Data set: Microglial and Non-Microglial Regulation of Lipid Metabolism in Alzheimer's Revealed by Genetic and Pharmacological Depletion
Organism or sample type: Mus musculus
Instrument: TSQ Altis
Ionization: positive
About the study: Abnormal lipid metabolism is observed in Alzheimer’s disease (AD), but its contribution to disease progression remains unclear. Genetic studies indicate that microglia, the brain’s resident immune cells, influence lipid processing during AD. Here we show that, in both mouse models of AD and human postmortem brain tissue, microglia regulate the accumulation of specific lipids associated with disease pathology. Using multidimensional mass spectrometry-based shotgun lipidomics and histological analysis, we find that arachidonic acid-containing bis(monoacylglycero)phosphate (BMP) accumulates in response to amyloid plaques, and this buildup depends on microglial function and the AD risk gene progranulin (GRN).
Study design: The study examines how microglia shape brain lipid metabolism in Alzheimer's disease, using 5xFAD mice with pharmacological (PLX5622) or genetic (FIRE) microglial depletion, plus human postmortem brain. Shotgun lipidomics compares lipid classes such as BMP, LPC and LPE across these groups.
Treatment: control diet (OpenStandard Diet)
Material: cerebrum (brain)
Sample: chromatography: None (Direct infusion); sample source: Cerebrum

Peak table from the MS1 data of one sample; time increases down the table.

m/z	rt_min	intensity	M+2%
705.0	6.68	5.9e5	-
897.9	6.68	5.0e5	-
966.2	6.68	3.1e5	-
984.0	6.68	3.0e5	-
915.1	6.68	2.7e5	-
689.2	6.69	8.7e5	-
825.3	6.69	5.3e5	-
906.3	6.69	3.4e5	-
725.2	6.71	8.6e5	-
968.1	6.71	2.9e5	-
895.0	6.72	3.5e5	-
863.1	6.72	2.8e5	-
703.2	6.75	5.9e5	-
908.1	6.75	4.1e5	-
985.8	6.75	3.7e5	-
990.6	6.75	3.6e5	-
968.8	6.75	3.3e5	-
944.3	6.75	3.1e5	-
989.2	6.75	3.0e5	-
749.7	6.76	4.9e5	-
920.5	6.76	4.0e5	-
926.8	6.76	3.9e5	-
957.1	6.76	3.5e5	-
924.6	6.76	3.5e5	-
831.6	6.77	1.9e6	-
829.6	6.77	1.5e6	-
830.8	6.77	1.5e6	-
844.4	6.77	7.3e5	-
843.5	6.77	6.8e5	-
718.2	6.77	5.6e5	-
980.8	6.77	3.3e5	-
752.3	6.79	8.5e5	-
721.1	6.79	7.3e5	-
728.1	6.79	5.0e5	-
906.8	6.79	3.8e5	-
945.3	6.79	3.0e5	-
955.7	6.79	2.9e5	-
888.3	6.80	3.5e5	-
886.9	6.80	3.4e5	-
900.2	6.81	4.0e5	-
948.1	6.81	3.5e5	-
931.8	6.81	3.2e5	-
887.9	6.81	3.2e5	-
943.2	6.83	4.2e5	-
986.3	6.83	2.7e5	-
985.0	6.83	2.7e5	-
710.4	6.84	1.8e6	-
709.8	6.84	1.3e6	-
715.4	6.84	1.2e6	-
711.9	6.84	9.8e5	-
647.6	6.84	8.2e5	-
984.1	6.88	3.0e5	-
901.7	6.89	1.5e6	-
904.7	6.89	5.3e5	-
959.5	6.89	2.9e5	-
990.3	6.89	2.7e5	-
665.0	6.91	6.0e5	-
916.3	6.91	3.5e5	-
703.2	6.93	6.3e5	-
661.4	6.96	1.9e6	-
